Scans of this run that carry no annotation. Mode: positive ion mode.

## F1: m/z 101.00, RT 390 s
tall [50-100%]: 83.0497
medium [15-50%]: 89.0025
short [0-15%]: 98.0076 84.0895 90.0012 87.0020 101.0040 82.0116

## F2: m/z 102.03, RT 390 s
tall [50-100%]: 79.0185
medium [15-50%]: 88.0237
short [0-15%]: 90.0012 91.0011 75.9697

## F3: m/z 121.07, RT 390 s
tall [50-100%]: 93.0705
medium [15-50%]: 91.0547
short [0-15%]: 105.9601

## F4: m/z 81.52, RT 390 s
tall [50-100%]: 79.0185 79.0550

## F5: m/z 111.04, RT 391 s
tall [50-100%]: 88.0048
medium [15-50%]: 97.0100
short [0-15%]: 93.0704 79.0185 91.0548 78.9992 83.0498 87.0047 83.0864

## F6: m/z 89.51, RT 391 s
tall [50-100%]: 87.0046
medium [15-50%]: 77.9994
short [0-15%]: 75.4967 87.5064

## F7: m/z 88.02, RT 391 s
tall [50-100%]: 86.0078 88.0222
medium [15-50%]: 85.0074
short [0-15%]: 83.9596

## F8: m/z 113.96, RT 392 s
tall [50-100%]: 90.9482
medium [15-50%]: 113.9640
short [0-15%]: 108.9585 96.0812 91.0579 79.0549 91.0015 86.0606 97.0653 96.0530

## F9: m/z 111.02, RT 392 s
tall [50-100%]: 88.0048
medium [15-50%]: 97.0100
short [0-15%]: 87.0047 93.0704 78.9996 91.0545 83.0496 94.0050

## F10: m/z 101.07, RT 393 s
tall [50-100%]: 83.0497
medium [15-50%]: 101.0714 89.0024
short [0-15%]: 98.0079 90.0013 87.0022 84.0894 98.9766

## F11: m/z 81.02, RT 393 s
tall [50-100%]: 81.0176
short [0-15%]: 79.0548 79.0184

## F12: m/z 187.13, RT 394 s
tall [50-100%]: 187.1262 88.0220
medium [15-50%]: 163.9400
short [0-15%]: 116.9520 83.0861 119.9752 128.9511 84.9604 118.9683 134.9615 181.9509 90.9482

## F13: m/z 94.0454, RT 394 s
tall [50-100%]: 80.0350 82.0144
medium [15-50%]: 77.0295

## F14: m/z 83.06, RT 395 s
tall [50-100%]: 83.0609 83.0498
short [0-15%]: 83.0861 82.0145

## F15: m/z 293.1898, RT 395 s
tall [50-100%]: 147.0804 173.0961
medium [15-50%]: 133.1013 293.1894 171.0804
short [0-15%]: 121.0650 105.0702 161.0960 119.0858 91.0548 199.1121 197.0959 223.1117 237.1275 107.0858 95.0860 147.1166 225.1271 135.0806 93.0703 211.1120 159.0805 251.1432 265.1582 185.0960 159.1170 135.1169 81.0705

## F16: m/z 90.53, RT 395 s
tall [50-100%]: 88.0048
medium [15-50%]: 79.0185
short [0-15%]: 87.0047 84.9463 78.9995

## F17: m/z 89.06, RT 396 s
tall [50-100%]: 87.0046
medium [15-50%]: 77.9993
short [0-15%]: 86.0069

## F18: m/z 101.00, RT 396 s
tall [50-100%]: 83.0498
medium [15-50%]: 89.0026 98.0075
short [0-15%]: 83.0863 101.0036 84.0893 90.0013

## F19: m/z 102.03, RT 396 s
tall [50-100%]: 79.0185
medium [15-50%]: 88.0237
short [0-15%]: 84.0533 90.0011 99.0063

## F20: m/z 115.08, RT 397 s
tall [50-100%]: 97.0652
short [0-15%]: 91.9999

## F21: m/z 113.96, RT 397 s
tall [50-100%]: 90.9482
medium [15-50%]: 113.9640
short [0-15%]: 91.0580 91.0012 79.0549 96.0816 108.9584 97.0647 96.0894

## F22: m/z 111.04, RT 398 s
tall [50-100%]: 88.0048
medium [15-50%]: 97.0100
short [0-15%]: 87.0045 93.0704 79.0185 78.9996 83.0495 91.0545 95.0496 99.8508

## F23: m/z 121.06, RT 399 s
tall [50-100%]: 93.0704
medium [15-50%]: 91.0548
short [0-15%]: 95.0499 96.9926

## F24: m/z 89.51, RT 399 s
tall [50-100%]: 87.0046
medium [15-50%]: 77.9994
short [0-15%]: 75.4967 87.5064 86.5061

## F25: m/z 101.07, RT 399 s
tall [50-100%]: 83.0497
medium [15-50%]: 101.0714 89.0025
short [0-15%]: 90.0014 98.0077 84.0895 83.0862 99.0058

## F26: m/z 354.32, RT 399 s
tall [50-100%]: 131.0889 117.0734 95.0163 77.0059 75.0266
medium [15-50%]: 93.0374 79.0216 313.2910
short [0-15%]: 149.0986 99.0628 121.0681 331.3033 97.1016 107.0528 135.0841 267.0789 121.9129 77.9569

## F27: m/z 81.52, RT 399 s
tall [50-100%]: 79.0549 79.0185

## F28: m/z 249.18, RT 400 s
tall [50-100%]: 193.1222 161.0961
medium [15-50%]: 150.0676
short [0-15%]: 137.0601 160.1246 176.1197 210.1917 108.1414 247.2489

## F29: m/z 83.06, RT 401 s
tall [50-100%]: 83.0610 83.0498
short [0-15%]: 83.0860 82.0144

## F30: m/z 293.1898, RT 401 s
tall [50-100%]: 147.0804 173.0961
medium [15-50%]: 293.1892 133.1013 171.0803
short [0-15%]: 121.0650 105.0702 119.0858 161.0962 199.1115 91.0547 197.0965 237.1266 107.0858 223.1113 95.0859 93.0705 147.1167 251.1423 135.0806 265.1584 211.1111 159.0802 159.1169 225.1273 209.0962 187.1115 145.1010

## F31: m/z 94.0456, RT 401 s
tall [50-100%]: 80.0348 82.0143

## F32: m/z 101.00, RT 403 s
tall [50-100%]: 83.0497
medium [15-50%]: 89.0025 98.0076
short [0-15%]: 101.0037 82.0111 87.0020

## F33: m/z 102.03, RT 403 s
tall [50-100%]: 79.0184
medium [15-50%]: 88.0239
short [0-15%]: 84.0530 90.0015 75.8957

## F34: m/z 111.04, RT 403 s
tall [50-100%]: 88.0047
medium [15-50%]: 97.0099
short [0-15%]: 78.9993 91.0547 87.0047 93.0707 83.0496

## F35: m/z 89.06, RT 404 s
tall [50-100%]: 87.0046
medium [15-50%]: 77.9993

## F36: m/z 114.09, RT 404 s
tall [50-100%]: 114.0916 90.9482
short [0-15%]: 96.0813 91.0580 79.0550 108.9586 91.0008 79.9074

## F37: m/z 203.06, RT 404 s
tall [50-100%]: 147.1176 119.0858 195.0511 159.7970

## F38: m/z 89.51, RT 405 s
tall [50-100%]: 87.0046
medium [15-50%]: 77.9993
short [0-15%]: 75.4966 87.5060 86.5062

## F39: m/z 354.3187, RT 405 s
tall [50-100%]: 131.0888 95.0164 117.0733 93.0370 75.0268
medium [15-50%]: 77.0059 147.0834 79.0216
short [0-15%]: 145.1047 313.2924 107.0528 97.1017 149.0989 121.0681 113.0785 135.0838 89.0423 99.0630 90.8733 112.9495 114.8763

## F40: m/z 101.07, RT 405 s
tall [50-100%]: 83.0498
medium [15-50%]: 101.0714 89.0024
short [0-15%]: 90.0013 98.0077 83.0861 84.0897

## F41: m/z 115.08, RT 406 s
tall [50-100%]: 97.0652
short [0-15%]: 92.0001 90.9481 91.9486 79.0549

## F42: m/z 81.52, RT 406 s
tall [50-100%]: 79.0186 79.0550

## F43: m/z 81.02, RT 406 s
tall [50-100%]: 81.0176
short [0-15%]: 79.0549 79.0185

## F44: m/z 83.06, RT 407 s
tall [50-100%]: 83.0610
short [0-15%]: 80.0350

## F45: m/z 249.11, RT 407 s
tall [50-100%]: 161.0960
medium [15-50%]: 150.0680 193.1226
short [0-15%]: 176.1203 199.8002 151.1075 89.8745

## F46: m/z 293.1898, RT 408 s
tall [50-100%]: 147.0805 173.0962
medium [15-50%]: 133.1014 293.1879 171.0807
short [0-15%]: 161.0963 121.0651 105.0702 119.0859 91.0547 199.1117 197.0960 95.0860 93.0704 223.1116 107.0858 265.1575 211.1119 135.0804 225.1278 185.0961 159.0804 149.0233 237.1279 147.1171 109.1014 81.0704 171.1170

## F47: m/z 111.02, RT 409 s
tall [50-100%]: 88.0048
medium [15-50%]: 97.0100
short [0-15%]: 78.9995 87.0047 93.0704 91.0548 83.0497

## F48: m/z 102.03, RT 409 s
tall [50-100%]: 79.0185
medium [15-50%]: 88.0236
short [0-15%]: 84.0530 86.0560

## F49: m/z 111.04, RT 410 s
tall [50-100%]: 88.0048
medium [15-50%]: 97.0100
short [0-15%]: 78.9998 93.0707 91.0549 87.0047 79.0182

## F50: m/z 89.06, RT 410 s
tall [50-100%]: 87.0046
medium [15-50%]: 77.9994
short [0-15%]: 86.0071

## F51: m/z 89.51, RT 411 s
tall [50-100%]: 87.0046
medium [15-50%]: 77.9994
short [0-15%]: 75.4967 87.5060

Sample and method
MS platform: Q Exactive
Dose: 1 uM
Run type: standard
Material: mixture of 137 standard compounds
Method: Q Exactive
Title: 137 Standarts QE No Background
